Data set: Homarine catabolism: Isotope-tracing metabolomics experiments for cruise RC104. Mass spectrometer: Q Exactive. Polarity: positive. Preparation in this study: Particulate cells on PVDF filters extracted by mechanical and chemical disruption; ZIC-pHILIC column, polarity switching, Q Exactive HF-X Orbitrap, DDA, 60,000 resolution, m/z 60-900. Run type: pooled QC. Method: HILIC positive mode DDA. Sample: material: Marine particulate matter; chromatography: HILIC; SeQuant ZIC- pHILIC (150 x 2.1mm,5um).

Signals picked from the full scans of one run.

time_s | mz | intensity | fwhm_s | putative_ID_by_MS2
611 | 183.983 | 7.6e4 | 23 |
611 | 135.018 | 6.3e4 | 6 |
612 | 136.047 | 6.8e5 | 16 |
612 | 180.159 | 1.2e5 | 23 |
613 | 135.047 | 8.5e7 | 16 |
613 | 162.112 | 1.8e6 | 22 | C7H16NO3+
613 | 158.027 | 1.8e5 | 40 | C6H8NO2S+
613 | 171.149 | 1.6e5 | 41 |
613 | 134.642 | 1.5e5 | 7 |
613 | 135.454 | 1.4e5 | 5 |
613 | 141.000 | 1.1e5 | 38 |
614 | 63.027 | 1.9e5 | 16 |
614 | 160.133 | 1.4e5 | 17 |
615 | 135.130 | 9.3e4 | 11 |
615 | 198.185 | 6.3e4 | 32 |
615 | 135.076 | 5.9e4 | 12 |
615 | 718.021 | 5.3e4 | 50 |
617 | 146.117 | 2.5e6 | 17 | C7H16NO2+
617 | 119.069 | 8.6e4 | 31 |
618 | 497.059 | 7.8e4 | 37 |
620 | 130.063 | 1.3e5 | 17 |
620 | 144.065 | 1.1e5 | 27 |
622 | 129.066 | 1.1e7 | 17 |
622 | 161.092 | 3.3e5 | 28 |
622 | 100.040 | 1.3e5 | 16 |
623 | 871.077 | 7.6e4 | 38 |
624 | 236.149 | 6.9e6 | 18 | C10H22NO5+
624 | 553.058 | 3.4e5 | 44 |
624 | 152.983 | 3.1e5 | 88 |
624 | 285.047 | 1.4e5 | 62 |
624 | 873.075 | 1.3e5 | 30 |
624 | 501.053 | 8.0e4 | 38 |
624 | 395.047 | 5.6e4 | 32 |
625 | 713.066 | 3.8e6 | 57 |
625 | 717.060 | 1.7e6 | 57 |
625 | 707.075 | 3.9e5 | 56 |
625 | 336.053 | 2.6e5 | 51 |
625 | 721.054 | 2.6e5 | 52 |
625 | 444.056 | 1.8e5 | 39 |
625 | 448.050 | 1.2e5 | 40 |
625 | 874.073 | 1.2e5 | 33 |
625 | 556.054 | 1.2e5 | 33 |
625 | 499.056 | 9.5e4 | 39 |
625 | 606.061 | 7.0e4 | 29 |
625 | 88.064 | 5.4e4 | 68 |
626 | 711.069 | 3.2e6 | 57 |
626 | 709.072 | 1.6e6 | 56 |
626 | 177.043 | 3.5e5 | 58 |
626 | 179.040 | 3.3e5 | 57 |
626 | 552.060 | 3.2e5 | 43 |
626 | 555.055 | 1.6e5 | 47 |
626 | 393.050 | 1.0e5 | 49 |
626 | 723.052 | 6.6e4 | 51 |
628 | 550.063 | 1.3e5 | 36 |
628 | 607.060 | 1.1e5 | 31 |
628 | 872.076 | 1.1e5 | 35 |
628 | 442.059 | 6.3e4 | 35 |
628 | 418.553 | 5.9e4 | 24 |
628 | 450.047 | 5.7e4 | 28 |
629 | 340.047 | 4.3e5 | 57 |
629 | 554.057 | 2.6e5 | 50 |
629 | 551.061 | 2.2e5 | 50 |
629 | 446.053 | 2.1e5 | 40 |
629 | 181.037 | 1.1e5 | 54 |
630 | 187.108 | 6.5e5 | 19 |
630 | 283.050 | 7.8e4 | 54 |
631 | 419.552 | 5.7e4 | 35 |
633 | 122.097 | 5.8e5 | 26 |
633 | 338.050 | 5.0e5 | 54 |
633 | 342.044 | 1.7e5 | 56 |
634 | 287.044 | 8.3e4 | 59 |
634 | 605.062 | 7.9e4 | 43 |
634 | 97.029 | 5.9e4 | 19 |
635 | 272.134 | 6.0e5 | 17 |
635 | 391.053 | 1.1e5 | 51 |
635 | 221.957 | 5.6e4 | 75 |
637 | 255.107 | 1.7e5 | 18 | C9H19O8+
637 | 195.076 | 1.4e5 | 17 |
637 | 203.097 | 7.7e4 | 16 |
637 | 339.048 | 6.8e4 | 39 |
637 | 169.028 | 6.4e4 | 52 |
638 | 300.165 | 1.1e5 | 18 |
638 | 445.055 | 5.3e4 | 30 |
639 | 219.960 | 9.5e4 | 77 |
643 | 329.134 | 5.3e4 | 32 |
647 | 195.010 | 1.1e5 | 76 |
647 | 90.055 | 9.0e4 | 22 |
649 | 289.139 | 6.4e4 | 18 |
652 | 176.128 | 8.5e5 | 16 | C8H18NO3+
652 | 190.107 | 1.2e5 | 35 | C8H16NO4+
654 | 194.010 | 8.3e5 | 82 |
654 | 85.077 | 4.6e5 | 81 |
654 | 164.960 | 1.1e5 | 84 |
654 | 170.010 | 5.5e4 | 65 |
655 | 122.097 | 5.7e5 | 9 |
655 | 156.032 | 2.3e5 | 54 |
655 | 172.991 | 1.1e5 | 67 |
655 | 86.084 | 5.8e4 | 69 |
656 | 247.058 | 5.0e5 | 35 |
656 | 198.004 | 1.5e5 | 82 |
656 | 181.986 | 1.0e5 | 80 |
656 | 98.985 | 8.2e4 | 34 |
658 | 207.983 | 1.2e5 | 67 |
658 | 347.145 | 9.3e4 | 28 |
659 | 159.076 | 1.3e6 | 15 |
659 | 196.007 | 6.4e5 | 82 |
659 | 205.986 | 1.1e5 | 71 |
660 | 166.957 | 1.2e5 | 81 |
660 | 217.963 | 7.0e4 | 70 |
660 | 168.096 | 6.7e4 | 33 |
661 | 169.093 | 4.0e5 | 34 |
661 | 162.076 | 1.6e5 | 37 |
661 | 192.123 | 1.2e5 | 17 |
661 | 176.092 | 1.1e5 | 32 |
661 | 164.092 | 7.0e4 | 23 |
661 | 115.958 | 6.9e4 | 72 |
661 | 174.087 | 6.2e4 | 20 |
662 | 154.980 | 2.3e5 | 84 |
662 | 170.994 | 1.5e5 | 65 |
662 | 168.090 | 1.1e5 | 34 |
664 | 111.092 | 1.2e6 | 59 |
664 | 197.007 | 7.1e4 | 56 |
664 | 101.108 | 6.6e4 | 48 |
664 | 156.977 | 5.5e4 | 72 |
664 | 174.994 | 5.4e4 | 53 |
664 | 253.141 | 5.3e4 | 15 |
665 | 252.144 | 8.0e6 | 17 | C10H22NO6+
665 | 122.097 | 5.5e5 | 418 |
665 | 114.559 | 1.6e5 | 558 |
666 | 183.983 | 1.2e5 | 66 |
668 | 156.984 | 4.2e5 | 66 |
668 | 82.014 | 9.5e4 | 24 |
668 | 181.108 | 5.7e4 | 28 |
669 | 158.981 | 1.3e5 | 70 |
669 | 211.984 | 9.7e4 | 57 |
669 | 168.961 | 8.8e4 | 54 |
669 | 170.958 | 5.5e4 | 69 |
670 | 291.926 | 6.8e4 | 48 |
671 | 198.010 | 6.1e5 | 55 |
671 | 209.987 | 1.4e5 | 61 |
673 | 287.932 | 6.7e4 | 36 |
674 | 183.034 | 1.7e5 | 59 |
674 | 186.027 | 6.6e4 | 48 |
675 | 159.017 | 1.7e5 | 57 |
675 | 289.929 | 1.1e5 | 40 |
676 | 179.074 | 3.4e6 | 17 | C7H14O3S [M+H]+
676 | 117.055 | 2.2e5 | 17 |
676 | 193.053 | 1.6e5 | 22 | C7H13O4S+
678 | 182.033 | 1.4e6 | 54 |
678 | 120.066 | 1.2e5 | 30 |
679 | 141.006 | 4.8e5 | 36 |
679 | 161.014 | 6.7e4 | 49 |
680 | 142.007 | 5.4e4 | 35 |
682 | 245.113 | 2.3e6 | 17 |
682 | 198.997 | 1.0e5 | 12 |
682 | 214.974 | 6.3e4 | 8 |
682 | 200.994 | 6.1e4 | 11 |
682 | 185.031 | 6.0e4 | 47 |
682 | 240.022 | 5.7e4 | 56 |
683 | 145.133 | 6.1e4 | 20 |
686 | 258.110 | 2.5e6 | 16 | C8H21NO6P+
686 | 132.077 | 1.1e6 | 16 |
686 | 90.092 | 9.1e5 | 24 |
686 | 90.055 | 5.7e5 | 19 |
687 | 209.048 | 7.8e5 | 23 |
687 | 126.022 | 6.0e5 | 16 |
687 | 194.077 | 6.1e4 | 19 |
688 | 159.076 | 8.1e5 | 16 | 5-hydroxyectoine, C6H10N2O3 [M+H]+
688 | 166.071 | 8.4e4 | 182 |
688 | 230.044 | 6.3e4 | 13 |
689 | 124.038 | 7.9e4 | 184 |
689 | 282.118 | 6.4e4 | 21 | C10H20NO8+
691 | 124.044 | 5.0e5 | 187 |
691 | 148.043 | 1.4e5 | 15 | C5H10NO2S+
691 | 130.047 | 9.1e4 | 20 |
691 | 84.012 | 5.6e4 | 159 |
692 | 269.010 | 8.7e4 | 177 |
693 | 96.081 | 9.0e4 | 139 |
695 | 164.067 | 8.0e6 | 185 |
695 | 125.038 | 1.7e6 | 187 |
695 | 165.068 | 1.0e6 | 185 |
695 | 104.107 | 6.6e5 | 26 |
695 | 82.014 | 3.1e5 | 187 |
695 | 141.006 | 8.8e4 | 35 |
696 | 333.129 | 1.1e6 | 18 |
696 | 181.031 | 9.1e5 | 177 |
696 | 183.028 | 2.3e5 | 177 |
696 | 225.020 | 1.5e5 | 177 |
696 | 314.997 | 7.2e4 | 178 |
696 | 73.532 | 5.6e4 | 53 |
698 | 166.046 | 7.1e5 | 34 |
698 | 165.064 | 7.9e4 | 184 |
698 | 318.112 | 7.4e4 | 184 |
699 | 155.982 | 1.4e5 | 60 |
699 | 199.041 | 1.3e5 | 178 |
699 | 241.019 | 5.6e4 | 56 |
700 | 147.076 | 1.1e6 | 17 | Glutamine, C5H10N2O3 [M+H]+
700 | 130.050 | 6.6e5 | 18 |
700 | 313.000 | 2.7e5 | 177 |
702 | 84.045 | 1.2e5 | 17 |
703 | 104.071 | 2.4e5 | 13 |
709 | 132.102 | 9.8e4 | 18 |
710 | 239.021 | 1.3e5 | 55 |
710 | 146.092 | 7.9e4 | 17 |
714 | 166.046 | 8.0e5 | 66 |
714 | 133.061 | 6.6e4 | 22 |
721 | 90.055 | 1.2e5 | 17 |
721 | 360.150 | 8.8e4 | 25 |
725 | 104.071 | 7.0e5 | 22 | gamma-Aminobutyric acid, C4H9NO2 [M+H]+
727 | 86.061 | 1.1e5 | 19 |
727 | 87.045 | 6.3e4 | 16 |
730 | 216.063 | 2.1e5 | 17 |
730 | 106.050 | 1.6e5 | 18 |
731 | 168.044 | 1.2e5 | 135 |
732 | 148.060 | 3.6e6 | 21 | glutamic acid, C5H9NO4 [M+H]+
732 | 130.050 | 7.8e5 | 21 |
732 | 154.074 | 2.4e5 | 21 |
732 | 153.077 | 2.1e5 | 21 |
732 | 149.057 | 1.7e5 | 21 |
732 | 102.055 | 1.6e5 | 21 |
732 | 252.083 | 1.3e5 | 21 |
732 | 211.056 | 1.2e5 | 22 |
732 | 151.070 | 5.7e4 | 18 |
732 | 227.034 | 5.4e4 | 22 |
732 | 89.108 | 5.3e4 | 177 |
734 | 84.045 | 4.6e5 | 21 |
734 | 76.040 | 7.9e4 | 21 |
738 | 73.532 | 5.3e4 | 54 |
743 | 261.108 | 5.6e4 | 15 |
747 | 336.095 | 1.2e5 | 19 |
747 | 176.103 | 8.6e4 | 18 | Citrulline, C6H13N3O3 [M+H]+
749 | 184.073 | 1.2e6 | 23 | C5H15NO4P+
750 | 135.047 | 1.8e5 | 8 |
750 | 118.086 | 1.8e5 | 5 |
750 | 138.055 | 5.9e4 | 7 |
765 | 134.045 | 1.9e5 | 24 | C4H7NO4 [M+H]+
765 | 98.985 | 8.0e4 | 26 |
767 | 173.021 | 7.6e4 | 25 |
778 | 434.187 | 9.7e4 | 15 | C15H32NO13+
786 | 135.047 | 2.6e5 | 6 |
788 | 339.264 | 7.7e4 | 184 |
789 | 141.000 | 7.7e4 | 57 |
796 | 166.046 | 7.7e5 | 35 |
796 | 303.177 | 5.5e4 | 18 |
805 | 135.047 | 6.0e4 | 6 |
821 | 199.006 | 5.5e4 | 177 |
831 | 166.046 | 7.8e5 | 48 |
832 | 135.047 | 3.8e5 | 8 |
832 | 118.086 | 1.9e5 | 5 |
832 | 62.061 | 1.5e5 | 194 |
832 | 132.102 | 8.3e4 | 5 | C6H14NO2+
832 | 138.055 | 5.7e4 | 8 |
835 | 197.008 | 3.8e5 | 178 |
835 | 237.987 | 6.2e4 | 117 |
837 | 259.147 | 1.5e5 | 184 |
841 | 122.006 | 1.6e5 | 178 |
842 | 155.982 | 1.8e5 | 118 |
846 | 116.002 | 9.1e4 | 184 |
849 | 231.983 | 9.8e4 | 122 |
860 | 224.979 | 6.7e4 | 12 |
860 | 348.967 | 6.0e4 | 10 |
866 | 146.980 | 6.6e4 | 488 |
870 | 204.995 | 1.9e5 | 11 |
871 | 483.899 | 5.5e4 | 16 |
872 | 248.021 | 6.0e6 | 16 |
872 | 707.997 | 7.4e5 | 13 |
872 | 317.991 | 7.0e5 | 23 |
872 | 292.942 | 4.9e5 | 26 |
872 | 822.990 | 3.1e5 | 11 |
872 | 333.968 | 2.7e5 | 23 |
872 | 294.975 | 1.9e5 | 20 |
872 | 711.891 | 1.1e5 | 16 |
872 | 232.991 | 1.0e5 | 15 |
872 | 262.034 | 7.7e4 | 30 |
872 | 367.958 | 7.0e4 | 19 |
872 | 293.991 | 6.5e4 | 21 |
872 | 460.982 | 6.4e4 | 13 |
872 | 161.059 | 6.2e4 | 18 |
872 | 103.051 | 5.7e4 | 31 |
872 | 294.937 | 5.4e4 | 23 |
874 | 133.028 | 9.8e6 | 18 |
874 | 244.023 | 2.7e6 | 34 |
874 | 363.015 | 1.6e6 | 13 |
874 | 465.925 | 1.4e6 | 19 |
874 | 230.995 | 1.2e6 | 13 |
874 | 593.003 | 1.2e6 | 12 |
874 | 391.958 | 1.1e6 | 21 |
874 | 478.009 | 1.1e6 | 13 |
874 | 260.001 | 7.8e5 | 34 |
874 | 580.919 | 5.8e5 | 18 |
874 | 695.913 | 4.6e5 | 16 |
874 | 95.044 | 2.8e5 | 351 |
874 | 481.903 | 2.8e5 | 19 |
874 | 810.907 | 2.1e5 | 13 |
874 | 596.897 | 1.6e5 | 18 |
874 | 144.982 | 1.4e5 | 486 |
874 | 407.935 | 1.3e5 | 19 |
874 | 122.547 | 1.3e5 | 215 |
874 | 575.976 | 9.6e4 | 13 |
874 | 134.025 | 7.2e4 | 16 |
874 | 469.918 | 5.4e4 | 15 |
875 | 202.997 | 1.8e6 | 35 |
875 | 276.964 | 1.2e6 | 27 |
875 | 221.007 | 5.1e5 | 34 |
875 | 218.974 | 4.9e5 | 35 |
875 | 350.931 | 4.8e5 | 21 |
875 | 366.909 | 3.8e5 | 21 |
875 | 245.024 | 2.8e5 | 34 |
875 | 137.983 | 1.5e5 | 26 |
875 | 60.064 | 1.4e5 | 31 |
875 | 111.039 | 1.3e5 | 37 |
875 | 236.985 | 1.0e5 | 31 |
875 | 338.341 | 9.2e4 | 248 |
875 | 494.868 | 7.9e4 | 33 |
875 | 134.027 | 7.9e4 | 16 |
875 | 249.021 | 7.0e4 | 15 |
876 | 94.546 | 2.4e5 | 326 |
876 | 102.034 | 2.0e5 | 369 |
876 | 368.942 | 1.3e5 | 19 |
876 | 252.977 | 1.2e5 | 24 |
876 | 82.538 | 9.4e4 | 195 |
876 | 95.050 | 5.5e4 | 23 |
877 | 203.998 | 1.9e5 | 37 |
877 | 420.901 | 8.1e4 | 41 |
877 | 223.005 | 6.9e4 | 34 |
878 | 94.547 | 1.6e5 | 373 |
878 | 141.000 | 8.1e4 | 91 |
879 | 204.995 | 2.1e5 | 23 |
879 | 261.004 | 5.5e4 | 34 |
883 | 222.008 | 6.9e4 | 31 |
885 | 73.532 | 5.8e4 | 103 |
890 | 141.000 | 7.7e4 | 43 |
890 | 384.934 | 5.8e4 | 52 |
895 | 215.081 | 9.4e4 | 8 |
895 | 194.084 | 5.7e4 | 105 |
900 | 284.003 | 5.7e4 | 89 |
902 | 100.025 | 2.6e5 | 38 |
902 | 82.538 | 7.9e4 | 17 |
902 | 224.979 | 7.9e4 | 67 |
904 | 166.046 | 7.9e5 | 45 |
905 | 140.997 | 5.5e4 | 44 |
922 | 82.014 | 1.8e5 | 25 |
924 | 166.046 | 7.2e5 | 21 |
931 | 135.047 | 9.3e4 | 7 |
944 | 182.031 | 9.9e4 | 29 |
946 | 83.061 | 3.3e6 | 256 |
952 | 166.046 | 7.2e5 | 12 |
955 | 104.071 | 1.3e5 | 30 | C4H10NO2+
956 | 82.014 | 1.8e5 | 46 |
959 | 135.048 | 7.0e4 | 8 |
989 | 122.006 | 1.5e5 | 98 |
989 | 140.021 | 1.4e5 | 560 |
989 | 181.048 | 5.3e4 | 252 |
994 | 82.014 | 1.8e5 | 28 |
995 | 166.046 | 7.0e5 | 56 |
1000 | 133.097 | 5.9e4 | 25 | C5H13N2O2+
1010 | 199.006 | 5.7e4 | 535 |
1017 | 95.044 | 1.7e5 | 282 |
1035 | 82.014 | 2.0e5 | 40 |
1044 | 166.046 | 6.6e5 | 10 |
1044 | 166.071 | 8.3e4 | 269 |
1056 | 166.046 | 6.7e5 | 11 |
1063 | 82.014 | 1.9e5 | 21 |
1065 | 166.046 | 6.8e5 | 15 |
1069 | 95.050 | 5.5e4 | 29 |
1077 | 166.046 | 6.6e5 | 13 |
1083 | 165.064 | 7.9e4 | 209 |
1093 | 82.014 | 1.8e5 | 25 |
1093 | 95.050 | 5.8e4 | 21 |
1098 | 135.047 | 9.2e4 | 7 |
1098 | 118.086 | 8.0e4 | 36 |
1110 | 82.014 | 1.8e5 | 13 |
1115 | 165.064 | 8.0e4 | 22 |
1119 | 147.113 | 5.7e4 | 35 |
1138 | 82.014 | 1.8e5 | 28 |
1139 | 165.064 | 6.9e4 | 14 |
1144 | 95.050 | 8.0e4 | 53 |
1147 | 167.068 | 7.7e4 | 257 |
1153 | 82.014 | 1.6e5 | 10 |
1155 | 84.064 | 1.7e5 | 123 |
1155 | 64.016 | 8.2e4 | 242 |
1157 | 72.081 | 2.3e6 | 646 |
1157 | 114.111 | 8.9e4 | 525 |
1157 | 165.064 | 8.0e4 | 33 |
1158 | 115.123 | 3.8e5 | 829 |
1158 | 163.033 | 6.2e4 | 236 |
1160 | 166.064 | 1.2e6 | 305 |
1160 | 165.068 | 1.0e6 | 337 |
1160 | 180.044 | 7.7e5 | 256 |
1163 | 102.128 | 6.1e4 | 620 |
1164 | 143.011 | 7.8e4 | 553 |
1165 | 139.018 | 3.3e6 | 565 |
1168 | 166.046 | 6.6e5 | 13 |
1169 | 95.049 | 9.0e4 | 5 |
1175 | 175.119 | 2.5e5 | 38 | Arginine, C6H14N4O2 [M+H]+
1186 | 195.974 | 5.6e4 | 278 |
1199 | 95.050 | 1.1e5 | 38 |
1201 | 84.012 | 5.3e4 | 40 |
1214 | 102.034 | 1.6e5 | 307 |
1223 | 228.069 | 5.9e4 | 255 | C10H14NO3S+
